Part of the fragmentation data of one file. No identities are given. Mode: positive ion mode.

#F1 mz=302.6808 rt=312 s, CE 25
154.0863 [100]  172.0967 [94]  212.1337 [34]  221.1390 [32]  256.8950 [18]  261.1022 [11]  270.1812 [64]  274.9053 [10]  285.1021 [12]  288.1916 [17]

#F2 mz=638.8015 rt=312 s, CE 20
246.1561 [3]  249.0608 [2]  606.8009 [6]  607.3024 [4]  638.8007 [100]

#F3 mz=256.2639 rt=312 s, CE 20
84.9590 [4]  89.0589 [3]  133.0853 [4]  204.9332 [4]  232.9281 [20]  237.9083 [3]  239.1489 [3]  250.9387 [12]  251.9246 [3]  256.2636 [100]

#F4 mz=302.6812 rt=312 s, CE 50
82.0652 [12]  100.0757 [13]  110.0601 [8]  126.0914 [8]  143.1180 [11]  154.0862 [100]  172.0969 [29]  190.0975 [24]  213.1234 [10]  270.1812 [10]

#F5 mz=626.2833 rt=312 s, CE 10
625.3289 [2]  626.2830 [100]

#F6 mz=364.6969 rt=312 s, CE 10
355.2348 [1]  364.6972 [100]

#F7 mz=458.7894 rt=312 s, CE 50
110.0965 [7]  118.0863 [6]  153.1023 [4]  154.0862 [100]  155.0895 [7]  171.1128 [6]  172.0968 [15]  196.1445 [8]  197.1285 [28]  215.1390 [7]

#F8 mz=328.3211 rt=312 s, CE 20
72.0808 [49]  89.0596 [4]  90.0914 [7]  98.9840 [3]  133.0858 [4]  264.8727 [4]  282.8833 [4]  283.1749 [3]  283.2630 [20]  328.3209 [100]

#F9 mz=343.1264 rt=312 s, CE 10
282.9047 [1]  301.1408 [3]  301.9946 [1]  302.1443 [1]  314.9085 [1]  320.0055 [1]  320.9804 [1]  327.2009 [1]  338.9905 [1]  343.1262 [100]

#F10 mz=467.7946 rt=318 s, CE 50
110.0965 [6]  118.0863 [6]  126.0914 [3]  154.0863 [100]  155.0895 [7]  171.1129 [3]  172.0969 [16]  196.1446 [7]  197.1286 [24]  215.1391 [10]

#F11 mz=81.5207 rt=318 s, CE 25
53.0387 [3]  54.0339 [1]  55.0543 [1]  56.9648 [100]  67.0417 [1]  74.9755 [2]  77.0168 [1]  79.0544 [2]

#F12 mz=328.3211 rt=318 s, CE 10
72.0807 [2]  328.3209 [100]

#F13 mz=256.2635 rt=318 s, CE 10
214.9175 [1]  215.0229 [1]  219.2108 [1]  232.9280 [1]  256.2635 [100]

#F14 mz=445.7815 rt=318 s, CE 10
444.7829 [1]  444.9498 [2]  445.1196 [1]  445.2835 [3]  445.3150 [11]  445.3662 [1]  445.5368 [1]  445.7814 [100]  445.9513 [1]

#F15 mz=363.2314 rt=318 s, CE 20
154.0863 [3]  172.0969 [14]  189.1235 [2]  269.1735 [10]  290.6945 [9]  291.1961 [2]  354.2263 [9]  354.7186 [6]  355.2183 [2]  363.2316 [100]

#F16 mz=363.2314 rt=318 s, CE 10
362.7147 [1]  362.8986 [1]  363.2316 [100]  363.5678 [1]

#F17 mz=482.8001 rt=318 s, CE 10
481.9793 [1]  482.2921 [2]  482.7999 [100]  482.9757 [2]

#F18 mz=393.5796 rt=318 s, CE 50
82.0651 [5]  110.0964 [8]  118.0862 [9]  126.0913 [5]  154.0862 [100]  155.0895 [8]  172.0968 [27]  196.1445 [8]  197.1284 [28]  270.1812 [6]

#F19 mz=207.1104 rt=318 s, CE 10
125.9863 [1]  143.9969 [1]  207.1105 [100]

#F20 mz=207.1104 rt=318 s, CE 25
84.9597 [5]  102.9703 [1]  120.9808 [1]  143.9968 [1]  184.9693 [1]  207.1104 [100]

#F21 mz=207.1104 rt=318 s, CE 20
84.9597 [2]  125.9862 [1]  143.9969 [1]  207.1105 [100]

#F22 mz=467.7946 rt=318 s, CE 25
154.0863 [20]  172.0969 [66]  215.1391 [100]  263.1602 [49]  306.2025 [45]  336.7183 [32]  367.2341 [14]  382.2500 [33]  458.2976 [16]  467.7949 [96]

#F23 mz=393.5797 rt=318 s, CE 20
154.0863 [12]  172.0969 [100]  173.1003 [7]  230.1441 [7]  263.1602 [38]  288.1920 [7]  315.1971 [69]  315.6987 [20]  360.7287 [13]  373.2446 [8]

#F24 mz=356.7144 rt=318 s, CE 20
154.0863 [11]  172.0969 [7]  197.1285 [7]  215.1390 [38]  216.1426 [3]  306.2024 [4]  326.1880 [6]  328.1843 [5]  347.7090 [7]  356.7141 [100]

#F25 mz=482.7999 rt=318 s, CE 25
154.0862 [15]  166.1073 [28]  172.0968 [53]  263.1601 [44]  351.7232 [50]  352.2249 [17]  397.2549 [45]  400.2497 [55]  400.7511 [22]  482.7996 [100]

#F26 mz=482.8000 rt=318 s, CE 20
166.1074 [5]  172.0969 [8]  263.1601 [9]  351.7234 [10]  352.2248 [3]  397.2552 [12]  397.7567 [4]  400.2499 [13]  400.7513 [5]  482.7999 [100]

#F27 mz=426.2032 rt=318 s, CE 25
60.0447 [21]  70.0653 [100]  86.0966 [48]  157.0973 [82]  183.1493 [25]  185.0922 [44]  211.1444 [8]  224.0667 [17]  246.1559 [9]  397.1897 [8]

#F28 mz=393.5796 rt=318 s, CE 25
154.0862 [28]  172.0968 [100]  173.1001 [8]  197.1284 [7]  263.1601 [34]  288.1917 [12]  315.1970 [27]  315.6985 [9]  367.2339 [8]  373.2446 [12]

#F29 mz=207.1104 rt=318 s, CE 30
56.9647 [2]  84.9597 [17]  102.9702 [4]  116.9632 [1]  120.0807 [1]  120.9808 [2]  147.0633 [1]  161.0121 [1]  184.9693 [1]  207.1105 [100]

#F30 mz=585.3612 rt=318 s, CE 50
82.0651 [4]  110.0964 [5]  126.0913 [4]  153.1022 [11]  154.0862 [100]  155.0896 [5]  171.1128 [26]  172.0968 [6]  196.1443 [6]  197.1285 [13]

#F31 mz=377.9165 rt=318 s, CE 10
172.0967 [1]  360.1340 [1]  371.2412 [2]  371.9131 [2]  372.2466 [1]  377.9161 [100]

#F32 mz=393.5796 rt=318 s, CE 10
172.0969 [83]  315.1968 [100]

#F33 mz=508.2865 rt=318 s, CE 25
154.0862 [7]  172.0967 [40]  228.1230 [5]  246.1335 [72]  247.1369 [4]  263.1601 [100]  264.1636 [7]  337.1969 [98]  338.2002 [8]  508.2865 [71]

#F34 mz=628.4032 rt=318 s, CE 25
154.0863 [8]  171.1127 [11]  214.1548 [3]  227.1389 [11]  342.2027 [5]  384.2606 [6]  397.2446 [23]  402.2713 [9]  555.3500 [11]  628.4030 [100]

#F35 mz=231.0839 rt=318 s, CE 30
84.9597 [5]  139.0389 [4]  154.0862 [21]  172.0965 [4]  173.0784 [7]  185.0962 [23]  186.9913 [3]  197.1285 [4]  208.9551 [3]  231.0837 [100]

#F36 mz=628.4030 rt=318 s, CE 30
100.0757 [22]  154.0861 [86]  171.1127 [86]  172.0967 [22]  227.1389 [30]  384.2602 [27]  397.2442 [54]  402.2708 [40]  555.3502 [33]  628.4030 [100]

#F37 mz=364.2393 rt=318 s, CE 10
172.0969 [1]  278.1786 [1]  333.7125 [1]  340.8803 [1]  355.2340 [5]  355.7358 [2]  364.2393 [100]

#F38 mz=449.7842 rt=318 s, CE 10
215.1385 [2]  419.2581 [1]  449.7842 [100]

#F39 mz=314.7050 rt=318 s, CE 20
154.0862 [43]  171.1128 [22]  172.0968 [59]  184.1207 [13]  221.1488 [18]  242.1681 [100]  284.1783 [15]  305.6997 [48]  306.2024 [13]  314.7048 [29]

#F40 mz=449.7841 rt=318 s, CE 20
154.0863 [13]  172.0968 [16]  197.1286 [7]  215.1390 [64]  270.1811 [9]  288.1916 [18]  342.2022 [37]  355.7257 [9]  415.2552 [11]  449.7845 [100]

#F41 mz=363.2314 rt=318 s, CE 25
154.0862 [48]  171.1128 [25]  172.0968 [100]  189.1234 [10]  269.1734 [82]  281.6892 [14]  290.6943 [90]  291.1960 [33]  354.2261 [37]  363.2313 [100]

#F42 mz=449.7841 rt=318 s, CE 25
154.0862 [62]  172.0968 [39]  197.1284 [28]  215.1390 [100]  270.1810 [33]  288.1918 [31]  342.2022 [64]  343.2337 [20]  415.2551 [18]  449.7848 [44]

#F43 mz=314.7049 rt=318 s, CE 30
154.0862 [100]  171.1127 [19]  172.0967 [34]  184.1205 [59]  196.1444 [9]  197.1284 [12]  214.1550 [7]  221.1488 [11]  242.1680 [11]  287.2076 [7]

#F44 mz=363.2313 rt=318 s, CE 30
154.0862 [93]  171.1128 [34]  172.0968 [100]  197.1285 [9]  269.1734 [76]  281.6892 [20]  290.6944 [72]  291.1960 [22]  354.2261 [19]  363.2316 [16]

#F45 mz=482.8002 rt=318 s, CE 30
154.0862 [55]  166.1073 [50]  172.0968 [100]  263.1600 [55]  269.1733 [45]  314.7048 [31]  351.7233 [62]  397.2549 [31]  400.2497 [45]  482.7994 [25]

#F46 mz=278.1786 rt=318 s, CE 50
82.0652 [15]  99.0679 [14]  110.0965 [13]  153.1022 [53]  154.0862 [100]  171.1128 [61]  175.1154 [13]  184.1206 [23]  196.1445 [26]  197.1285 [19]

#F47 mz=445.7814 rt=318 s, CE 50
110.0965 [4]  118.0863 [6]  153.1021 [7]  154.0862 [100]  155.0895 [7]  171.1128 [11]  172.0968 [20]  196.1445 [15]  197.1284 [17]  214.1551 [4]

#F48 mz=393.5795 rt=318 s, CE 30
154.0862 [55]  172.0968 [100]  173.1002 [8]  184.1206 [9]  197.1285 [16]  263.1601 [24]  270.1812 [8]  288.1917 [15]  367.2339 [11]  373.2444 [10]

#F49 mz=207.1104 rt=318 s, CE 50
56.9647 [57]  79.0542 [3]  84.9597 [100]  91.0542 [5]  102.9702 [26]  105.0698 [3]  119.0684 [3]  120.0807 [4]  120.9808 [13]  174.9849 [8]

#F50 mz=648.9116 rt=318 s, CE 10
645.7044 [1]  646.3065 [1]  648.9106 [100]

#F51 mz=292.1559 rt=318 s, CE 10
270.0284 [1]  292.1557 [100]

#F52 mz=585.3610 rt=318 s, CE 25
154.0861 [19]  171.1128 [68]  172.0969 [10]  215.1388 [7]  342.2024 [6]  397.2444 [11]  415.2550 [100]  416.2579 [12]  567.3494 [6]  585.3605 [86]

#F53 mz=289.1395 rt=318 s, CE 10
144.0655 [8]  161.0921 [4]  248.9004 [5]  253.1188 [4]  265.9035 [4]  266.9100 [2]  270.1814 [3]  271.1288 [100]  272.1325 [7]  289.1396 [62]

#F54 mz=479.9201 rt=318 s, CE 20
101.0711 [55]  148.0605 [37]  197.1285 [96]  215.1390 [99]  225.1234 [57]  243.1339 [37]  353.1817 [78]  469.7618 [87]  473.9160 [100]  474.2500 [62]

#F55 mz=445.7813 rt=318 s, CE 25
154.0863 [28]  172.0968 [87]  263.1600 [53]  269.1734 [16]  314.7049 [57]  315.2064 [16]  360.2364 [50]  360.7384 [14]  400.2495 [30]  445.7813 [100]

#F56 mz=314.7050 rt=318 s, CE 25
154.0863 [100]  155.0897 [8]  171.1128 [31]  172.0969 [65]  184.1207 [44]  197.1286 [13]  221.1490 [29]  242.1681 [48]  269.1732 [15]  305.6997 [22]

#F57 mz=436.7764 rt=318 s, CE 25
154.0862 [37]  171.1126 [9]  172.0967 [30]  192.0786 [54]  215.1395 [6]  342.2024 [62]  343.2051 [11]  400.2495 [12]  433.2658 [21]  436.7762 [100]

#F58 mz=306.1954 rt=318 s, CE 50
82.0652 [9]  110.0601 [7]  110.0965 [10]  118.0863 [9]  153.1021 [9]  154.0862 [100]  155.0895 [7]  172.0968 [12]  196.1444 [9]  197.1284 [26]

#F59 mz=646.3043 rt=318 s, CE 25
101.0713 [100]  147.0767 [40]  215.1392 [20]  225.1235 [34]  241.0821 [25]  258.1086 [80]  353.1819 [87]  371.1925 [43]  386.1671 [38]  404.1776 [27]

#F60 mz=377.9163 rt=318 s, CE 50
58.0652 [8]  102.0914 [25]  110.0965 [8]  153.1022 [8]  154.0863 [100]  155.0895 [8]  171.1127 [6]  172.0968 [19]  196.1445 [16]  197.1284 [28]

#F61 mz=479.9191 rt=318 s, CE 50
84.0447 [90]  84.0811 [13]  86.0968 [78]  101.0712 [34]  102.0553 [21]  110.0716 [100]  129.0661 [14]  129.1024 [13]  197.1286 [27]  215.1392 [15]

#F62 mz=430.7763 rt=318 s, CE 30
154.0862 [96]  171.1128 [18]  172.0968 [100]  173.1003 [8]  197.1284 [28]  215.1390 [55]  327.7126 [18]  336.7178 [43]  337.2199 [10]  421.7711 [9]

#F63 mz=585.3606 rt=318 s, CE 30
154.0861 [46]  171.1127 [100]  172.0966 [10]  197.1284 [6]  342.2019 [6]  397.2443 [19]  415.2548 [76]  416.2593 [7]  567.3501 [6]  585.3608 [29]

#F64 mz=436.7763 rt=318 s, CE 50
100.0757 [5]  110.0964 [5]  153.1022 [8]  154.0862 [100]  155.0895 [8]  171.1127 [8]  172.0968 [21]  192.0787 [8]  196.1443 [9]  197.1285 [18]

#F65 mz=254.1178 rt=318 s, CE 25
57.0699 [1]  80.9479 [2]  84.9597 [3]  102.9704 [1]  169.9328 [1]  208.0756 [1]  209.1288 [1]  213.9226 [3]  230.9569 [1]  254.1175 [100]

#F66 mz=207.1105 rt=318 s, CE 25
84.9599 [22]  102.9704 [4]  120.9810 [1]  125.9864 [1]  143.9969 [3]  148.9771 [2]  162.0075 [1]  166.9877 [13]  184.9539 [3]  207.1105 [100]

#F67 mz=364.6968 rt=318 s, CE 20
154.0863 [1]  172.0969 [1]  173.1285 [1]  269.1732 [1]  270.1814 [1]  278.1787 [1]  355.2351 [1]  355.6919 [1]  356.1936 [1]  364.6970 [100]

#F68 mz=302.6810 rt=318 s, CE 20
154.0863 [62]  172.0967 [100]  212.1337 [44]  221.1389 [85]  230.1443 [39]  256.8953 [23]  270.1812 [43]  274.9063 [14]  288.1921 [12]  293.6758 [8]

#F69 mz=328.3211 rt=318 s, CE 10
264.8723 [9]  282.8830 [6]  283.1746 [3]  286.9733 [3]  287.8880 [7]  287.9810 [3]  304.9271 [3]  305.8571 [3]  305.8989 [4]  328.3207 [100]

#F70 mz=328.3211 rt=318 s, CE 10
264.8728 [2]  282.8831 [2]  283.1751 [4]  287.0428 [1]  304.9017 [1]  304.9232 [1]  304.9854 [2]  305.0903 [1]  311.1697 [1]  328.3209 [100]

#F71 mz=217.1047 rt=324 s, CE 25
114.9714 [1]  217.1046 [100]

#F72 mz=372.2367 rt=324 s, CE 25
154.0861 [33]  171.1128 [11]  172.0967 [100]  189.1233 [18]  278.1786 [39]  299.6994 [25]  342.2023 [10]  363.2315 [14]  363.7232 [16]  372.2367 [69]

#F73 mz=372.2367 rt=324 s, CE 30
154.0860 [62]  171.1127 [16]  172.0966 [100]  189.1232 [12]  214.1549 [8]  269.1734 [9]  278.1787 [17]  299.6994 [15]  342.2023 [8]  367.2337 [8]

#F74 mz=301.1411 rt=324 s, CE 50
55.0543 [25]  56.9648 [100]  70.0651 [29]  72.0808 [62]  84.9597 [54]  85.0284 [30]  86.0964 [69]  176.9380 [23]  200.0705 [43]  226.8934 [27]

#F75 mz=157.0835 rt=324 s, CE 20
56.9646 [64]  74.9374 [14]  97.9912 [17]  112.9761 [9]  115.9640 [42]  116.0018 [12]  131.9742 [8]  133.9744 [29]  134.0124 [8]  157.0835 [100]

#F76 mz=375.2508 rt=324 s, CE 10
284.8898 [1]  333.8516 [1]  334.1117 [1]  334.1584 [3]  334.8738 [1]  335.1658 [3]  352.9243 [1]  353.1996 [1]  369.8767 [1]  375.2502 [100]

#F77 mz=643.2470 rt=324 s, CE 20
110.0710 [3]  195.0873 [2]  285.1190 [13]  342.1404 [13]  468.1987 [4]  496.1935 [11]  528.2195 [9]  625.2360 [4]  626.2209 [3]  643.2464 [100]

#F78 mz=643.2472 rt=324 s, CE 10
643.2462 [100]

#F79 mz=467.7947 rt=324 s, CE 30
154.0863 [67]  172.0968 [100]  197.1285 [27]  215.1390 [94]  263.1602 [32]  306.2025 [27]  336.7182 [19]  367.2340 [23]  382.2501 [10]  458.2976 [23]

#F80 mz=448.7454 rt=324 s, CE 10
448.7453 [100]

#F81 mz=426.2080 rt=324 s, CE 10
419.2004 [1]  419.4008 [1]  426.2084 [100]

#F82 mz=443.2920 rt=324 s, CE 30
154.0862 [100]  172.0968 [62]  197.1284 [33]  215.1390 [94]  340.2289 [10]  349.2339 [48]  349.7354 [15]  412.7655 [16]  434.2866 [19]  443.2924 [13]

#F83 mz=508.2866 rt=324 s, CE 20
154.0861 [1]  172.0969 [7]  246.1336 [14]  247.1373 [1]  263.1601 [37]  264.1637 [2]  337.1970 [35]  338.2003 [3]  490.2763 [1]  508.2866 [100]

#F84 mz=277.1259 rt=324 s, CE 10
230.9563 [2]  231.9330 [2]  236.0224 [3]  236.9383 [4]  254.0335 [3]  254.9488 [4]  254.9770 [2]  258.1122 [1]  259.1155 [3]  277.1258 [100]

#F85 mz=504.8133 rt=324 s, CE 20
172.0968 [8]  215.1391 [8]  246.1337 [8]  263.1600 [3]  337.1969 [4]  373.7369 [3]  385.2448 [6]  422.2630 [10]  422.7649 [4]  504.8131 [100]

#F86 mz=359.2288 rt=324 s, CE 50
82.0652 [5]  100.0758 [5]  110.0602 [6]  126.0914 [6]  144.1020 [6]  153.1024 [11]  154.0863 [100]  155.0895 [5]  171.1129 [19]  197.1286 [6]

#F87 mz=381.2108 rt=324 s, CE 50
154.0863 [7]  172.0967 [1]  192.1108 [2]  193.0949 [1]  210.1211 [1]  236.1370 [2]  338.1680 [1]  363.2002 [15]  364.2042 [2]  381.2107 [100]

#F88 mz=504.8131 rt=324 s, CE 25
154.0862 [26]  172.0967 [46]  215.1389 [42]  246.1335 [50]  263.1600 [18]  337.1969 [21]  373.7369 [15]  385.2444 [28]  422.2626 [33]  504.8129 [100]

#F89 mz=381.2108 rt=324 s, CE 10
381.2111 [100]

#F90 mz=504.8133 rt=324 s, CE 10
503.8137 [1]  503.9887 [4]  504.3195 [7]  504.8130 [100]

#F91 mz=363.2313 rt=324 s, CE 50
82.0652 [7]  110.0601 [7]  126.0914 [7]  153.1023 [32]  154.0863 [100]  155.0895 [7]  171.1128 [14]  172.0968 [24]  196.1445 [14]  197.1285 [9]

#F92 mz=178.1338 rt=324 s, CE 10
155.9746 [1]  159.9693 [1]  160.9643 [1]  178.1339 [100]

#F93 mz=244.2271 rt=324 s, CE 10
104.1069 [1]  144.1382 [1]  164.9846 [1]  202.8957 [1]  220.9057 [1]  225.9112 [1]  226.8907 [1]  244.2271 [100]

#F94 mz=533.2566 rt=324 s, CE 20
102.0552 [14]  198.0874 [13]  216.0980 [100]  300.1554 [27]  318.1659 [39]  327.1300 [22]  345.1404 [30]  402.1618 [19]  515.2444 [16]  533.2556 [37]

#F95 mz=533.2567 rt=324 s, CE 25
102.0553 [26]  132.1022 [24]  188.1031 [21]  198.0875 [22]  216.0980 [100]  231.0976 [11]  300.1555 [29]  318.1660 [20]  327.1299 [29]  345.1404 [18]

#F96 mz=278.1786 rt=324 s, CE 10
149.0233 [1]  154.0862 [1]  172.0968 [6]  184.1206 [20]  188.0707 [1]  236.9374 [1]  248.1540 [2]  269.1734 [26]  270.1768 [1]  278.1787 [100]

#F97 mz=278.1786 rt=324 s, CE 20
62.0601 [2]  149.0233 [2]  154.0862 [12]  171.1128 [2]  172.0968 [14]  184.1206 [100]  185.1231 [1]  188.0707 [1]  269.1734 [20]  278.1783 [4]

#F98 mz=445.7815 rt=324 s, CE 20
154.0859 [2]  172.0969 [16]  215.1390 [3]  263.1602 [13]  314.7049 [8]  315.2063 [2]  360.2366 [14]  360.7377 [3]  400.2496 [6]  445.7814 [100]

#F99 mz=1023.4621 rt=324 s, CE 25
110.0666 [30]  156.0723 [48]  266.1572 [24]  284.1678 [31]  460.2382 [24]  478.2490 [33]  615.3085 [100]  616.3112 [24]  729.8563 [26]  1023.4614 [74]

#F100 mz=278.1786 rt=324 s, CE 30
62.0601 [2]  153.1022 [2]  154.0863 [22]  171.1129 [12]  172.0969 [6]  175.1154 [3]  184.1207 [100]  196.1446 [6]  197.1285 [2]  214.1550 [3]

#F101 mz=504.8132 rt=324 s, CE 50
110.0964 [8]  118.0863 [5]  154.0862 [100]  155.0895 [8]  171.1128 [5]  172.0968 [19]  196.1443 [8]  197.1284 [32]  215.1388 [8]  246.1334 [6]

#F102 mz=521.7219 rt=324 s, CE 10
520.8566 [2]  521.0522 [1]  521.2097 [2]  521.2464 [1]  521.3361 [1]  521.4623 [1]  521.5116 [13]  521.7210 [91]  521.9716 [100]

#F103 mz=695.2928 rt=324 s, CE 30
110.0683 [46]  156.0740 [100]  231.0589 [9]  266.1590 [9]  327.1307 [21]  346.0864 [21]  460.2401 [11]  643.6025 [9]  689.6226 [13]  695.2926 [18]

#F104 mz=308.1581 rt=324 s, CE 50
55.0543 [15]  82.0652 [19]  110.0601 [15]  126.0913 [13]  153.1019 [18]  154.0861 [100]  197.1285 [14]  228.9003 [17]  290.1474 [28]  308.1578 [13]

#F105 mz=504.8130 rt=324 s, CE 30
154.0861 [100]  172.0967 [93]  197.1284 [36]  215.1390 [60]  246.1335 [93]  288.1916 [37]  337.1970 [35]  379.2554 [22]  385.2443 [54]  422.2629 [29]

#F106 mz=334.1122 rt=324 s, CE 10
202.0698 [3]  334.1120 [100]

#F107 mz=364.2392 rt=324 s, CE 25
154.0863 [59]  171.1128 [28]  172.0969 [58]  184.1208 [11]  185.1285 [29]  215.1390 [11]  270.1812 [100]  355.2340 [46]  355.7356 [17]  364.2391 [23]

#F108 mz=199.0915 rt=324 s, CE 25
74.0965 [4]  96.9609 [5]  114.9716 [9]  135.9454 [4]  159.0679 [13]  168.0731 [100]  177.0784 [48]  181.0811 [6]  190.0863 [34]  199.0917 [46]

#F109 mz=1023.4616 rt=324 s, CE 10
178.2268 [1]  615.3085 [4]  616.3073 [1]  1023.4608 [100]

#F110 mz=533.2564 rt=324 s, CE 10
216.0980 [5]  318.1658 [5]  345.1402 [5]  402.1617 [3]  403.1633 [1]  515.2421 [1]  515.2473 [1]  516.2324 [1]  533.2555 [100]

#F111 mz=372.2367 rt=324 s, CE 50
110.0598 [5]  126.0911 [5]  153.1021 [11]  154.0860 [100]  155.0892 [7]  171.1126 [14]  172.0966 [26]  184.1204 [7]  196.1443 [18]  197.1283 [14]

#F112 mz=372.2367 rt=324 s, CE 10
371.3597 [1]  372.2369 [100]

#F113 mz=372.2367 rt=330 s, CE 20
154.0861 [3]  172.0967 [17]  189.1233 [4]  278.1786 [9]  299.6993 [6]  342.2021 [3]  363.2315 [8]  363.7238 [7]  364.2248 [2]  372.2368 [100]

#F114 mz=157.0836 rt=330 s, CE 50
53.9388 [7]  55.9342 [8]  56.9646 [100]  57.9346 [14]  70.9416 [8]  72.9369 [18]  74.9374 [44]  90.9475 [5]  92.9480 [14]  97.0075 [7]

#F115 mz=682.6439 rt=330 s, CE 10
156.0753 [2]  682.6439 [100]

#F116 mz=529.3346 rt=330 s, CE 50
110.0965 [2]  126.0914 [2]  153.1023 [18]  154.0862 [100]  155.0894 [4]  171.1128 [32]  172.0968 [19]  196.1445 [12]  197.1285 [7]  214.1550 [2]

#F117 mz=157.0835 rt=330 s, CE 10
56.9646 [2]  97.9912 [4]  112.9761 [2]  113.9636 [1]  115.9640 [6]  116.0018 [2]  131.9742 [1]  133.9745 [4]  134.0124 [1]  157.0835 [100]

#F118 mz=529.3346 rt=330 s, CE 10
529.3345 [100]

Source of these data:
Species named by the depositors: Homo sapiens
Dataset: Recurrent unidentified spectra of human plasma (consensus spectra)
